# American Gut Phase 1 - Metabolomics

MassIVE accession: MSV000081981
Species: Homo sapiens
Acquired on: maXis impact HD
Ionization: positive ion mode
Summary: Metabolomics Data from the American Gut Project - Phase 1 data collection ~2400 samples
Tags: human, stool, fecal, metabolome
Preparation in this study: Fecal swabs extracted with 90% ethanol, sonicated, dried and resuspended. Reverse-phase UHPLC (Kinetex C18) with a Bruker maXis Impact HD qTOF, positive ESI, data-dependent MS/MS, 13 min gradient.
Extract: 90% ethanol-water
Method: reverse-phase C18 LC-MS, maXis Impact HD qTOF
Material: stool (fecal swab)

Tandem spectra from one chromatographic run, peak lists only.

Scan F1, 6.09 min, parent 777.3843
msms = {325.1791: 0.11, 353.1742: 0.49, 354.1796: 0.09, 371.1852: 0.73, 372.1879: 0.14, 373.1968: 0.08, 385.1810: 0.05, 389.1951: 1.00, 390.1997: 0.27, 391.1939: 0.05}

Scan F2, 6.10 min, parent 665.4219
msms = {87.0428: 0.26, 89.0580: 0.93, 121.0636: 0.26, 133.0845: 1.00, 177.1120: 0.65, 221.1377: 0.36, 247.2031: 0.29, 291.2308: 0.25, 663.7701: 0.24, 665.4231: 0.48}

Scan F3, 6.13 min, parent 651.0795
msms = {89.0582: 1.00, 121.0636: 0.25, 133.0839: 0.73, 177.1109: 0.61, 221.1372: 0.30, 247.2035: 0.26, 291.2300: 0.26, 645.4089: 0.23, 649.0957: 0.25, 651.0818: 0.73}

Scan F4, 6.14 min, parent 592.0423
msms = {85.0999: 0.32, 89.0577: 0.98, 121.0622: 0.42, 124.0793: 0.22, 133.0836: 1.00, 177.1108: 0.61, 221.1365: 0.22, 247.2028: 0.34, 291.2295: 0.31, 592.0486: 0.19}

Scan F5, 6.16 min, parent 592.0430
msms = {85.0995: 0.38, 89.0583: 0.98, 121.0631: 0.25, 133.0842: 1.00, 177.1099: 0.80, 221.1379: 0.35, 247.2043: 0.33, 291.2307: 0.37, 586.7039: 0.24, 592.0429: 0.28}

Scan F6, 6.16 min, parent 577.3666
msms = {85.0999: 0.24, 87.0423: 0.18, 89.0575: 0.87, 121.0628: 0.27, 127.1458: 0.19, 133.0842: 1.00, 177.1106: 0.47, 221.1373: 0.21, 247.2047: 0.27, 291.2316: 0.25}

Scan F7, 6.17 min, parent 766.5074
msms = {89.0581: 0.50, 121.0636: 0.11, 133.0841: 0.55, 177.1126: 0.16, 247.2046: 0.32, 291.2316: 0.26, 407.2013: 0.09, 757.9930: 0.15, 758.4927: 0.19, 766.5080: 1.00}

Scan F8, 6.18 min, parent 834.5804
msms = {89.0580: 0.09, 133.0850: 0.12, 177.1115: 0.06, 227.1999: 1.00, 228.2028: 0.15, 247.2046: 0.02, 817.5524: 0.05, 832.5473: 0.13, 833.0486: 0.11, 834.5800: 0.82}

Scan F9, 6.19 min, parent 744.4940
msms = {89.0583: 0.17, 133.0848: 0.22, 177.1109: 0.08, 227.1999: 1.00, 228.2030: 0.14, 247.2039: 0.08, 291.2332: 0.07, 729.4995: 0.04, 735.9844: 0.04, 744.4966: 0.28}

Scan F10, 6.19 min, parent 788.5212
msms = {89.0584: 0.08, 133.0842: 0.11, 177.1104: 0.04, 227.2000: 1.00, 228.2030: 0.14, 247.2035: 0.02, 291.2317: 0.02, 773.5266: 0.04, 780.0109: 0.02, 788.5220: 0.09}

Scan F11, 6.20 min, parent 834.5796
msms = {89.0584: 0.08, 133.0847: 0.11, 177.1099: 0.03, 227.1996: 1.00, 228.2032: 0.15, 817.5535: 0.06, 818.5610: 0.02, 832.5460: 0.06, 833.0472: 0.05, 834.5797: 0.85}

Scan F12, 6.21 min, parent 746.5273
msms = {89.0585: 0.07, 133.0847: 0.09, 177.1104: 0.04, 227.2001: 1.00, 228.2030: 0.13, 729.5007: 0.09, 730.5031: 0.03, 744.4948: 0.06, 744.9980: 0.05, 746.5270: 0.84}

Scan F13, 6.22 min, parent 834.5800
msms = {89.0587: 0.06, 133.0845: 0.10, 177.1107: 0.04, 227.1999: 1.00, 228.2025: 0.14, 229.2061: 0.02, 817.5500: 0.03, 832.5480: 0.03, 833.0515: 0.02, 834.5801: 0.57}

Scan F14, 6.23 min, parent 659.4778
msms = {89.0584: 0.06, 133.0850: 0.06, 177.1111: 0.03, 227.2001: 1.00, 228.2033: 0.14, 229.2053: 0.01, 641.4481: 0.13, 642.4521: 0.05, 643.4521: 0.01, 659.4783: 0.23}

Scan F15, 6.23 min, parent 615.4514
msms = {89.0584: 0.05, 133.0848: 0.06, 177.1119: 0.02, 227.1999: 1.00, 228.2032: 0.15, 229.2064: 0.01, 597.4211: 0.10, 598.4266: 0.04, 615.4519: 0.12}

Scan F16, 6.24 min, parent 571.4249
msms = {89.0588: 0.04, 133.0846: 0.05, 177.1120: 0.02, 227.1999: 1.00, 228.2032: 0.14, 229.2057: 0.02, 553.3951: 0.12, 554.3953: 0.04, 555.3993: 0.01, 571.4263: 0.09}

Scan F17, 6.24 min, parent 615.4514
msms = {89.0585: 0.05, 133.0847: 0.05, 177.1110: 0.02, 227.2000: 1.00, 228.2033: 0.14, 229.2054: 0.01, 597.4219: 0.16, 598.4240: 0.06, 599.4282: 0.01, 615.4516: 0.18}

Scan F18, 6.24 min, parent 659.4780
msms = {89.0584: 0.05, 133.0846: 0.06, 177.1116: 0.02, 227.2000: 1.00, 228.2035: 0.15, 229.2066: 0.01, 641.4482: 0.09, 642.4521: 0.03, 659.4776: 0.15}

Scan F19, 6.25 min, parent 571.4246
msms = {89.0586: 0.04, 133.0847: 0.04, 177.1111: 0.02, 227.2001: 1.00, 228.2036: 0.14, 229.2065: 0.02, 553.3952: 0.14, 554.3997: 0.04, 555.4014: 0.01, 571.4252: 0.09}

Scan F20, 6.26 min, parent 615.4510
msms = {89.0584: 0.04, 133.0849: 0.05, 177.1113: 0.02, 227.1999: 1.00, 228.2032: 0.15, 229.2056: 0.01, 597.4208: 0.16, 598.4241: 0.06, 599.4271: 0.01, 615.4500: 0.19}

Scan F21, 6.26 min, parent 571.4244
msms = {89.0587: 0.04, 133.0848: 0.04, 177.1106: 0.01, 227.1998: 1.00, 228.2032: 0.15, 229.2063: 0.01, 553.3947: 0.14, 554.3984: 0.04, 571.4245: 0.09}

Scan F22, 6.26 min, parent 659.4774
msms = {89.0583: 0.05, 133.0849: 0.05, 177.1119: 0.03, 227.1999: 1.00, 228.2032: 0.14, 229.2055: 0.01, 641.4479: 0.09, 642.4492: 0.03, 659.4774: 0.15}

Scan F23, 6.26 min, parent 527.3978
msms = {89.0583: 0.03, 133.0846: 0.03, 177.1109: 0.02, 227.2000: 1.00, 228.2033: 0.14, 229.2057: 0.01, 509.3679: 0.14, 510.3712: 0.04, 527.3967: 0.04}

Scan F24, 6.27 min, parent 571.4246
msms = {89.0585: 0.03, 133.0849: 0.04, 177.1113: 0.02, 227.1999: 1.00, 228.2032: 0.15, 229.2053: 0.01, 553.3950: 0.20, 554.3981: 0.06, 555.4019: 0.01, 571.4246: 0.13}

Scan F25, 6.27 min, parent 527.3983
msms = {89.0585: 0.03, 133.0847: 0.03, 177.1109: 0.02, 227.1998: 1.00, 228.2032: 0.14, 229.2062: 0.01, 509.3683: 0.15, 510.3710: 0.04, 527.3985: 0.05}

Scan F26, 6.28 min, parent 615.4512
msms = {89.0586: 0.04, 133.0847: 0.04, 177.1117: 0.02, 227.1998: 1.00, 228.2034: 0.15, 229.2067: 0.01, 597.4217: 0.11, 598.4257: 0.04, 615.4503: 0.13}

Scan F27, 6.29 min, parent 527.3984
msms = {89.0583: 0.03, 133.0844: 0.03, 177.1110: 0.01, 227.1998: 1.00, 228.2029: 0.14, 229.2061: 0.01, 509.3684: 0.14, 510.3727: 0.04, 527.3964: 0.05}

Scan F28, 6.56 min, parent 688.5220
msms = {87.0423: 0.09, 89.0597: 0.17, 133.0837: 0.26, 177.1131: 0.09, 291.2390: 0.09, 303.2315: 0.15, 589.4293: 0.30, 636.4051: 0.10, 671.4973: 0.09, 688.5245: 1.00}

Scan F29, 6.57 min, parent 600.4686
msms = {85.0984: 0.05, 89.0591: 0.17, 133.0840: 0.22, 177.1097: 0.09, 548.3600: 0.07, 548.8561: 0.07, 583.4421: 0.38, 584.4479: 0.13, 597.3664: 0.05, 600.4694: 1.00}

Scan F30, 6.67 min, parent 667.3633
msms = {227.2033: 0.07, 307.2628: 0.16, 325.2735: 0.22, 487.3033: 0.13, 547.3173: 0.14, 605.3638: 0.07, 607.3524: 0.18, 608.3431: 0.15, 665.3842: 0.24, 667.3663: 1.00}

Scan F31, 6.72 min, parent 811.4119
msms = {147.0941: 0.08, 184.0735: 0.19, 188.1625: 0.09, 242.2829: 0.11, 571.3293: 0.08, 691.3640: 0.13, 751.3926: 0.26, 752.3932: 0.09, 809.4291: 0.49, 811.4142: 1.00}

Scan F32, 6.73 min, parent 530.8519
msms = {89.0583: 0.11, 133.0848: 0.06, 231.2064: 0.06, 254.1404: 0.06, 255.2297: 1.00, 256.2354: 0.28, 519.8574: 0.06, 522.3408: 0.08, 529.3403: 0.12, 530.8524: 0.07}

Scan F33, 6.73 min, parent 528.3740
msms = {89.0580: 0.14, 133.0842: 0.16, 255.2300: 1.00, 256.2367: 0.21, 509.3991: 0.09, 519.8648: 0.11, 525.2928: 0.08, 525.3477: 0.15, 526.3433: 0.07, 526.4305: 0.10}

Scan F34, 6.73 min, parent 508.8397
msms = {83.0862: 0.03, 89.0592: 0.11, 133.0864: 0.07, 177.1093: 0.10, 255.2313: 1.00, 256.2350: 0.23, 377.3476: 0.03, 507.2393: 0.04, 507.2971: 0.15, 508.8372: 0.04}

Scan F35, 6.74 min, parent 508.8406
msms = {89.0586: 0.14, 133.0824: 0.11, 177.1102: 0.05, 211.2063: 0.07, 254.1412: 0.04, 255.2316: 1.00, 256.2342: 0.19, 500.3251: 0.05, 507.2963: 0.10, 508.8380: 0.06}

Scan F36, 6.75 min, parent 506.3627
msms = {89.0586: 0.12, 95.0829: 0.04, 133.0842: 0.10, 177.1082: 0.06, 211.2057: 0.03, 221.1443: 0.05, 255.2313: 1.00, 256.2328: 0.20, 497.8543: 0.06, 500.8184: 0.03}

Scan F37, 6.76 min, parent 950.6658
msms = {89.0581: 0.09, 133.0842: 0.11, 177.1121: 0.04, 255.2314: 1.00, 256.2347: 0.20, 257.2365: 0.04, 299.2560: 0.02, 933.6325: 0.02, 934.6459: 0.02, 950.6630: 0.81}

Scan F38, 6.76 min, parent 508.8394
msms = {89.0579: 0.11, 133.0843: 0.05, 177.1109: 0.04, 227.1998: 0.04, 255.2302: 1.00, 256.2344: 0.27, 257.2372: 0.04, 500.3318: 0.05, 507.2950: 0.11, 508.8338: 0.06}

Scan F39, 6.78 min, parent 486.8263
msms = {89.0586: 0.08, 133.0826: 0.05, 255.2306: 1.00, 256.2357: 0.09, 413.2926: 0.04, 475.8369: 0.04, 478.3106: 0.04, 478.8162: 0.04, 485.3195: 0.04, 486.8323: 0.05}

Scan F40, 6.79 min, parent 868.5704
msms = {89.0588: 0.01, 133.0843: 0.02, 255.2303: 0.08, 256.2342: 0.09, 257.2338: 0.02, 639.3553: 0.03, 864.6150: 0.06, 865.6146: 0.03, 868.5686: 1.00}

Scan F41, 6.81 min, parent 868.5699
msms = {89.0581: 0.02, 177.1140: 0.01, 255.2308: 0.11, 256.2340: 0.08, 257.2386: 0.03, 639.3585: 0.02, 864.6117: 0.07, 865.6274: 0.03, 868.5702: 1.00}

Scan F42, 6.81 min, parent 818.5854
msms = {89.0585: 0.06, 133.0853: 0.08, 177.1114: 0.02, 255.2315: 1.00, 256.2348: 0.16, 257.2357: 0.01, 801.5587: 0.05, 802.5621: 0.02, 818.5848: 0.73}

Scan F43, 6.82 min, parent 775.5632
msms = {89.0587: 0.06, 133.0846: 0.06, 177.1107: 0.03, 255.2313: 1.00, 256.2351: 0.16, 257.2386: 0.01, 299.2587: 0.01, 757.5311: 0.04, 758.5376: 0.01, 775.5620: 0.16}

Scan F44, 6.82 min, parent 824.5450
msms = {89.0578: 0.01, 255.2324: 0.07, 256.2349: 0.08, 257.2367: 0.03, 595.3309: 0.03, 820.5922: 0.06, 821.5948: 0.02, 824.5430: 1.00}

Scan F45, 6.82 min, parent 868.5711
msms = {133.0831: 0.01, 255.2300: 0.10, 256.2326: 0.08, 257.2388: 0.03, 639.3558: 0.03, 864.5524: 0.01, 864.6180: 0.08, 865.6193: 0.02, 866.6266: 0.01, 868.5715: 1.00}

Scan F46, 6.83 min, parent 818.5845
msms = {89.0579: 0.05, 133.0848: 0.07, 177.1109: 0.03, 255.2312: 1.00, 256.2347: 0.18, 257.2373: 0.01, 801.5592: 0.05, 802.5604: 0.02, 818.5852: 0.77}

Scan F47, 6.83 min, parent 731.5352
msms = {89.0585: 0.06, 133.0843: 0.06, 177.1120: 0.02, 255.2309: 1.00, 256.2347: 0.15, 257.2374: 0.02, 299.2600: 0.01, 713.5052: 0.06, 714.5067: 0.02, 731.5350: 0.16}

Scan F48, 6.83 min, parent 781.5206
msms = {551.3040: 0.01, 779.5142: 1.00, 781.5217: 0.10}

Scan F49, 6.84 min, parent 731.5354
msms = {89.0587: 0.05, 133.0849: 0.07, 177.1110: 0.03, 255.2314: 1.00, 256.2343: 0.17, 257.2377: 0.02, 713.5051: 0.09, 714.5080: 0.03, 731.5350: 0.28}

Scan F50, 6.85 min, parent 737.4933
msms = {735.4878: 1.00, 737.4943: 0.10}

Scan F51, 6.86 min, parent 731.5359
msms = {89.0585: 0.05, 133.0848: 0.06, 177.1115: 0.03, 255.2315: 1.00, 256.2349: 0.18, 257.2377: 0.01, 713.5052: 0.09, 714.5092: 0.03, 731.5359: 0.27}

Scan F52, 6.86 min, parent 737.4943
msms = {735.4883: 1.00, 737.4938: 0.10}

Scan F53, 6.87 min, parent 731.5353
msms = {89.0585: 0.05, 133.0844: 0.06, 177.1105: 0.02, 255.2312: 1.00, 256.2343: 0.17, 257.2369: 0.02, 713.5054: 0.06, 714.5096: 0.02, 731.5349: 0.17}

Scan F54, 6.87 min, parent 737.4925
msms = {507.2800: 0.01, 735.4876: 1.00, 737.4933: 0.11}

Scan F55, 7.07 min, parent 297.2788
msms = {81.0681: 0.06, 95.0822: 0.07, 97.1027: 0.07, 135.1057: 0.07, 145.0994: 0.09, 240.1536: 0.08, 256.2405: 0.07, 258.2686: 0.11, 279.2719: 0.14, 297.2802: 1.00}

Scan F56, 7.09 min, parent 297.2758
msms = {82.0705: 0.56, 83.0493: 0.50, 83.0863: 0.60, 87.0402: 1.00, 119.0825: 0.58, 141.1579: 0.52, 191.1465: 0.60, 254.2918: 0.62, 256.2600: 0.83, 279.2208: 0.56}

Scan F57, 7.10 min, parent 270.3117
msms = {141.1620: 0.07, 227.1680: 0.05, 251.2318: 0.05, 270.3138: 1.00}

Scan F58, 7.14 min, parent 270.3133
msms = {83.0822: 0.06, 85.1014: 0.07, 125.0251: 0.05, 152.1538: 0.04, 176.9669: 0.08, 204.0469: 0.05, 270.3149: 1.00}

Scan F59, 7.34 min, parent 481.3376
msms = {89.0576: 0.17, 133.0635: 0.03, 133.0859: 0.22, 177.1086: 0.06, 187.0400: 0.03, 239.2408: 0.09, 283.2629: 1.00, 284.2655: 0.20, 285.2685: 0.03, 479.3348: 0.09}

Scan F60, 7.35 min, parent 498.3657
msms = {89.0574: 0.07, 133.0816: 0.06, 188.1039: 0.04, 232.1242: 0.03, 239.2330: 0.05, 283.2626: 1.00, 284.2650: 0.21, 492.3224: 0.04, 495.3247: 0.05, 496.3409: 0.05}

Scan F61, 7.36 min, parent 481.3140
msms = {87.0418: 0.04, 89.0582: 0.22, 133.0846: 0.13, 144.0758: 0.04, 177.1088: 0.09, 239.2370: 0.06, 283.2625: 1.00, 284.2665: 0.19, 470.3111: 0.04, 479.3306: 0.08}

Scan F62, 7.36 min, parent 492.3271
msms = {85.0992: 0.05, 89.0572: 0.14, 144.0778: 0.05, 171.1377: 0.07, 172.1455: 0.05, 177.1147: 0.09, 281.2499: 0.07, 283.2611: 1.00, 284.2664: 0.36, 285.2646: 0.05}

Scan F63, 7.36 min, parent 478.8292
msms = {89.0591: 0.11, 95.0846: 0.03, 133.0851: 0.17, 177.1122: 0.13, 227.2014: 0.03, 239.2442: 0.05, 283.2624: 1.00, 284.2647: 0.21, 470.8239: 0.04, 477.3168: 0.03}

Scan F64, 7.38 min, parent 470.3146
msms = {83.0833: 0.05, 85.0986: 0.08, 89.0578: 0.14, 95.0839: 0.06, 133.0845: 0.13, 137.1308: 0.04, 239.2413: 0.04, 283.2632: 1.00, 284.2645: 0.17, 404.2845: 0.04}

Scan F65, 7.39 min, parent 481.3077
msms = {89.0570: 0.05, 133.0820: 0.07, 188.1021: 0.04, 227.2051: 0.04, 283.2633: 0.57, 284.2654: 0.11, 285.2653: 0.08, 479.3008: 0.07, 479.3323: 0.05, 481.3049: 1.00}

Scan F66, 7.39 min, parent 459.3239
msms = {83.0831: 0.03, 89.0580: 0.12, 133.0851: 0.12, 177.1100: 0.07, 265.1701: 0.04, 283.2635: 1.00, 284.2649: 0.11, 456.8132: 0.03, 457.3094: 0.04, 457.3548: 0.07}

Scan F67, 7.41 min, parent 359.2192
msms = {207.1030: 0.04, 219.1008: 0.15, 261.1440: 0.05, 273.1458: 0.03, 285.1481: 0.04, 339.1957: 0.03, 341.1465: 0.03, 341.2112: 1.00, 342.2143: 0.25, 343.2147: 0.04}

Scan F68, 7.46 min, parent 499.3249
msms = {117.0891: 0.05, 161.1346: 0.05, 191.1794: 0.05, 209.1254: 0.05, 255.2318: 0.06, 284.2625: 0.04, 454.3990: 0.22, 455.4201: 0.13, 497.3324: 0.06, 499.3224: 1.00}

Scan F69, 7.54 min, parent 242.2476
msms = {85.0965: 0.14, 242.2464: 1.00}

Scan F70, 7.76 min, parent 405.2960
msms = {83.0495: 0.05, 133.1021: 0.06, 207.2164: 0.09, 225.1595: 0.05, 251.1761: 0.05, 257.0209: 0.06, 283.2753: 0.08, 327.2484: 0.10, 403.2544: 0.05, 405.2998: 1.00}

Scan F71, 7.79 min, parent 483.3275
msms = {97.1008: 0.03, 133.8593: 0.02, 136.9899: 0.02, 155.0710: 0.02, 294.1178: 0.02, 328.2804: 0.02, 412.2364: 0.02, 480.3263: 0.02, 481.3497: 1.00, 483.3294: 0.34}

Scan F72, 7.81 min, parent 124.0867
msms = {123.0532: 0.09, 123.0905: 0.05, 123.1175: 0.18, 124.0864: 1.00}

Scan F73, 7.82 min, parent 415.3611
msms = {83.0855: 0.09, 98.1043: 0.09, 133.0849: 0.11, 151.0731: 1.00, 177.0932: 0.27, 191.1053: 0.24, 207.1435: 0.13, 213.1843: 0.09, 309.2781: 0.17, 413.2869: 0.10}

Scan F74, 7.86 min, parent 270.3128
msms = {99.1178: 0.06, 131.1087: 0.05, 203.0316: 0.07, 221.0559: 0.07, 250.9492: 0.09, 270.3157: 1.00}

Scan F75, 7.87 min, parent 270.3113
msms = {85.0999: 0.74, 89.0575: 0.94, 97.0991: 0.77, 141.0936: 1.00}

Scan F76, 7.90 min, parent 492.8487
msms = {89.0587: 0.22, 133.0848: 0.25, 171.1369: 0.18, 199.1691: 0.08, 227.1970: 0.07, 267.2662: 0.08, 297.2748: 0.10, 311.2938: 1.00, 312.2967: 0.30, 313.2996: 0.05}

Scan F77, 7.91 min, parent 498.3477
msms = {89.0579: 0.20, 133.0849: 0.20, 155.0977: 0.07, 177.1107: 0.13, 311.2941: 1.00, 312.2997: 0.24, 495.3263: 0.50, 495.8246: 0.41, 496.3244: 0.12, 498.3523: 0.13}

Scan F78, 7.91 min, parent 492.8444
msms = {89.0583: 0.19, 133.0842: 0.19, 171.1350: 0.05, 177.1099: 0.08, 199.1679: 0.06, 227.2001: 0.07, 267.2636: 0.04, 297.2811: 0.04, 311.2948: 1.00, 312.2986: 0.17}

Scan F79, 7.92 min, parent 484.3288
msms = {89.0569: 0.11, 133.0825: 0.07, 177.1103: 0.06, 227.1996: 0.18, 267.2647: 0.11, 311.2922: 1.00, 312.3017: 0.16, 375.2111: 0.06, 421.2361: 0.10, 481.2587: 0.06}

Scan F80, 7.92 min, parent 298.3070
msms = {146.0832: 0.05, 177.1105: 0.04, 214.2144: 0.03, 256.2288: 0.10, 256.2637: 1.00, 257.2620: 0.08, 274.2746: 0.04, 295.8610: 0.04, 296.2744: 0.04, 298.3068: 0.76}

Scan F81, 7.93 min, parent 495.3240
msms = {89.0591: 0.11, 133.0845: 0.17, 171.1376: 0.03, 177.1109: 0.10, 221.1344: 0.03, 311.2950: 0.72, 312.2984: 0.16, 313.2978: 0.03, 493.3497: 0.03, 495.3222: 1.00}

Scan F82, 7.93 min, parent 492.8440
msms = {87.0427: 0.04, 89.0576: 0.10, 133.0844: 0.16, 137.1349: 0.04, 177.1067: 0.05, 227.1966: 0.06, 232.1234: 0.04, 311.2930: 1.00, 312.2989: 0.14, 351.1982: 0.05}

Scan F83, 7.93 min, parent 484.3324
msms = {89.0583: 0.12, 109.0983: 0.04, 144.0761: 0.03, 177.1121: 0.05, 249.2563: 0.04, 267.2643: 0.05, 311.2946: 1.00, 312.2961: 0.21, 481.3523: 0.06, 482.3499: 0.09}

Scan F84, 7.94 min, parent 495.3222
msms = {89.0567: 0.04, 133.0851: 0.06, 177.1121: 0.04, 188.1007: 0.02, 221.1351: 0.03, 267.2704: 0.04, 311.2940: 0.43, 312.2969: 0.11, 493.3448: 0.02, 495.3231: 1.00}

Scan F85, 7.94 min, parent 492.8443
msms = {89.0589: 0.09, 133.0832: 0.10, 155.0084: 0.04, 177.1145: 0.07, 227.2005: 0.04, 311.2936: 1.00, 312.2968: 0.26, 313.2979: 0.04, 351.2003: 0.04, 484.3338: 0.04}

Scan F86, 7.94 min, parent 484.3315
msms = {81.0672: 0.10, 85.0991: 0.08, 133.0862: 0.18, 177.1065: 0.08, 183.2204: 0.08, 267.2665: 0.11, 311.2926: 1.00, 312.3002: 0.45, 481.2632: 0.13, 482.3663: 0.09}

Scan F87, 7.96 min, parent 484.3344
msms = {85.0868: 0.05, 133.0816: 0.08, 169.9965: 0.07, 177.1111: 0.07, 210.1206: 0.08, 267.2733: 0.09, 311.2931: 1.00, 312.2992: 0.27, 351.2095: 0.06, 481.3376: 0.09}

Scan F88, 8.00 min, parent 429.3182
msms = {89.0606: 0.11, 95.0868: 0.05, 123.1128: 0.05, 133.0772: 0.05, 172.1462: 0.05, 267.2656: 0.04, 311.2934: 1.00, 312.2981: 0.16, 393.3105: 0.04, 409.7520: 0.04}

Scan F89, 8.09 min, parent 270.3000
msms = {84.0805: 0.88, 98.0958: 0.62, 113.1251: 0.88, 115.0522: 0.66, 186.2223: 1.00, 254.2576: 0.50}

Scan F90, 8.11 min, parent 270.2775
msms = {84.0807: 0.04, 85.1038: 0.03, 97.0984: 0.02, 112.1111: 0.03, 150.0863: 0.03, 163.0083: 0.01, 202.9925: 0.02, 255.9879: 0.02, 270.2809: 1.00}

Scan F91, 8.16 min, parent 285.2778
msms = {83.0823: 0.14, 84.0816: 0.12, 85.1003: 0.09, 95.0883: 0.09, 101.0625: 0.15, 122.1031: 0.09, 125.0946: 0.17, 149.1264: 0.13, 262.9323: 0.14, 285.2785: 1.00}

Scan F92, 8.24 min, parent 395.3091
msms = {95.0862: 0.04, 109.0974: 0.06, 119.0860: 0.04, 205.1928: 0.04, 253.0576: 0.05, 256.9480: 0.05, 310.2583: 0.05, 379.3305: 0.04, 393.3320: 0.06, 395.3131: 1.00}

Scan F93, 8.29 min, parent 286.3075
msms = {85.0967: 0.05, 110.1013: 0.11, 162.1324: 0.05, 176.0632: 0.05, 256.8891: 0.06, 268.2649: 0.08, 284.2956: 0.10, 284.3281: 0.11, 286.3103: 1.00}

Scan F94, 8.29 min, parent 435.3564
msms = {98.9827: 1.00, 190.0927: 0.05, 197.9741: 0.06, 229.0068: 0.09, 311.2915: 0.23, 312.2825: 0.07, 377.0972: 0.05, 433.2170: 0.05, 433.3073: 0.10, 435.3569: 0.08}

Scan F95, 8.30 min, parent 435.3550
msms = {98.9831: 1.00, 107.0835: 0.06, 170.0771: 0.06, 180.9766: 0.11, 194.9954: 0.16, 311.2906: 0.13, 367.1781: 0.06, 433.2248: 0.13, 433.3082: 0.16, 433.5099: 0.06}

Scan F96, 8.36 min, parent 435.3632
msms = {98.9829: 1.00, 116.0664: 0.09, 122.0713: 0.08, 151.0359: 0.08, 213.0041: 0.15, 247.0037: 0.08, 281.9071: 0.13, 353.0258: 0.09, 393.2999: 0.09, 433.2898: 0.10}

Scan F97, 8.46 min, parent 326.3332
msms = {84.0814: 0.05, 112.1139: 0.03, 211.0902: 0.03, 215.1092: 0.03, 226.1764: 0.04, 265.1474: 0.03, 283.0885: 0.05, 284.2945: 1.00, 285.2971: 0.25, 324.2921: 0.03}

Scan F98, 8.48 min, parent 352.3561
msms = {83.0716: 0.12, 100.0746: 0.16, 112.0886: 0.09, 124.0871: 0.10, 143.1043: 0.10, 212.1511: 0.07, 245.1526: 0.09, 282.3191: 0.09, 310.3419: 0.14, 352.3589: 1.00}

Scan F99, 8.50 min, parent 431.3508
msms = {98.9832: 0.26, 167.0657: 0.43, 168.0736: 0.28, 389.3442: 0.12, 411.3579: 0.20, 413.3120: 0.12, 414.2995: 0.11, 429.3055: 0.25, 429.3714: 0.52, 431.3547: 1.00}

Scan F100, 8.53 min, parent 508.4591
msms = {85.1046: 0.08, 89.0583: 0.10, 133.0836: 0.14, 135.1063: 0.08, 311.2933: 0.37, 312.2909: 0.29, 447.3813: 0.06, 491.4327: 1.00, 492.4375: 0.15, 508.4558: 0.10}

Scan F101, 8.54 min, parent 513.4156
msms = {85.0987: 0.01, 142.0251: 0.02, 157.1024: 0.01, 175.1389: 0.01, 256.2585: 0.02, 493.4409: 0.01, 509.1717: 0.01, 511.2776: 0.01, 511.3598: 0.23, 513.4136: 1.00}

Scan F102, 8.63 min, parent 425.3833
msms = {91.0563: 0.55, 95.0863: 0.58, 135.1136: 0.67, 151.1433: 1.00, 163.1495: 0.65, 174.1452: 0.55, 175.1435: 0.88, 187.1499: 0.62, 256.2159: 0.57, 408.3916: 0.58}

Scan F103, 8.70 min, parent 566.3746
msms = {227.2025: 0.34, 255.2338: 0.08, 282.2763: 0.30, 283.2638: 0.07, 310.3120: 0.29, 312.2598: 0.07, 563.3699: 0.10, 563.8917: 0.13, 564.3716: 0.14, 566.3696: 1.00}

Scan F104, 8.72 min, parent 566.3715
msms = {227.1992: 0.23, 282.2780: 0.36, 309.3275: 0.10, 310.3105: 0.48, 311.3082: 0.11, 327.3377: 0.10, 563.3802: 0.11, 563.8936: 0.14, 564.4041: 0.11, 566.3774: 1.00}

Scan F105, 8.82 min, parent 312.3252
msms = {85.0981: 0.07, 109.0936: 0.06, 152.1432: 0.11, 184.2035: 0.07, 206.9363: 0.09, 252.1917: 0.07, 254.8701: 0.06, 294.3220: 0.10, 310.2948: 0.10, 312.3279: 1.00}

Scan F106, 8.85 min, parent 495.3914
msms = {98.9819: 1.00, 133.0834: 0.07, 164.1031: 0.08, 173.0133: 0.07, 175.1444: 0.07, 207.1119: 0.07, 267.1741: 0.15, 362.3421: 0.07, 437.3808: 0.08, 457.3363: 0.11}

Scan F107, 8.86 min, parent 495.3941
msms = {98.9826: 1.00, 177.1170: 0.08, 224.1702: 0.05, 267.1781: 0.08, 283.2422: 0.05, 284.0857: 0.05, 435.3583: 0.19, 493.2113: 0.06, 493.4561: 0.07, 493.5571: 0.07}

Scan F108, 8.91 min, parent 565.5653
msms = {281.2928: 0.13, 282.2774: 1.00, 283.2804: 0.19, 299.3051: 0.19, 300.3057: 0.07, 309.3282: 0.10, 310.3112: 0.71, 311.3117: 0.20, 327.3330: 0.11, 565.5684: 0.87}

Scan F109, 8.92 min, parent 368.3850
msms = {81.0676: 0.06, 83.0848: 0.10, 96.0878: 0.06, 125.0939: 0.06, 149.1303: 0.06, 189.1665: 0.07, 215.1923: 0.06, 323.2316: 0.07, 366.3718: 0.17, 368.3893: 1.00}

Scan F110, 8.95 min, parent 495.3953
msms = {81.0688: 0.04, 87.0421: 0.07, 98.9831: 1.00, 116.9909: 0.10, 229.0145: 0.04, 267.1724: 0.26, 284.2892: 0.05, 435.3592: 0.22, 457.3356: 0.07, 493.2218: 0.05}

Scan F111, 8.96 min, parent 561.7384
msms = {124.0890: 0.15, 282.2787: 1.00, 283.2713: 0.08, 299.3080: 0.16, 309.3301: 0.12, 310.3088: 0.87, 311.3155: 0.20, 327.3273: 0.11, 559.3778: 0.24, 559.4824: 0.09}

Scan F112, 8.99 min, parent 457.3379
msms = {224.1460: 0.06, 245.1967: 0.05, 283.2790: 0.08, 289.1552: 0.13, 395.3453: 0.05, 454.3046: 0.07, 455.2250: 0.06, 455.2780: 0.05, 455.3255: 0.11, 457.3429: 1.00}

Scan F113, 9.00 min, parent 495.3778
msms = {87.0426: 0.06, 98.9828: 1.00, 116.9884: 0.11, 267.1738: 0.15, 284.8123: 0.07, 433.3645: 0.06, 435.3610: 0.26, 436.3656: 0.07, 457.3195: 0.07, 493.2240: 0.07}

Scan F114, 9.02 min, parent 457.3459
msms = {86.0945: 0.09, 95.0870: 0.09, 165.0893: 0.07, 171.0138: 0.13, 256.2706: 0.09, 261.0628: 0.10, 419.0737: 0.07, 454.3419: 0.10, 455.3384: 0.10, 457.3462: 1.00}

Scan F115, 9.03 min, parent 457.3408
msms = {134.9944: 0.06, 165.0738: 0.05, 171.0135: 0.10, 229.0751: 0.06, 240.1211: 0.05, 241.1957: 0.05, 357.0435: 0.06, 413.2940: 0.09, 455.3552: 0.07, 457.3398: 1.00}

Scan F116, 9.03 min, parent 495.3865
msms = {87.0442: 0.06, 98.9827: 1.00, 116.9934: 0.11, 240.1226: 0.04, 257.2589: 0.03, 267.1709: 0.20, 268.1718: 0.05, 435.3586: 0.24, 436.3593: 0.09, 457.3337: 0.05}

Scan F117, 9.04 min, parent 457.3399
msms = {89.0518: 0.06, 132.1017: 0.09, 137.0968: 0.07, 237.2397: 0.06, 299.2701: 0.07, 397.3617: 0.06, 454.3404: 0.09, 455.3362: 0.17, 455.3688: 0.11, 457.3365: 1.00}

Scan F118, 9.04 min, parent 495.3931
msms = {98.9826: 1.00, 116.9949: 0.11, 255.9605: 0.03, 267.1726: 0.30, 268.1749: 0.04, 407.3101: 0.04, 435.3590: 0.17, 453.3371: 0.03, 457.3377: 0.05, 495.3942: 0.04}
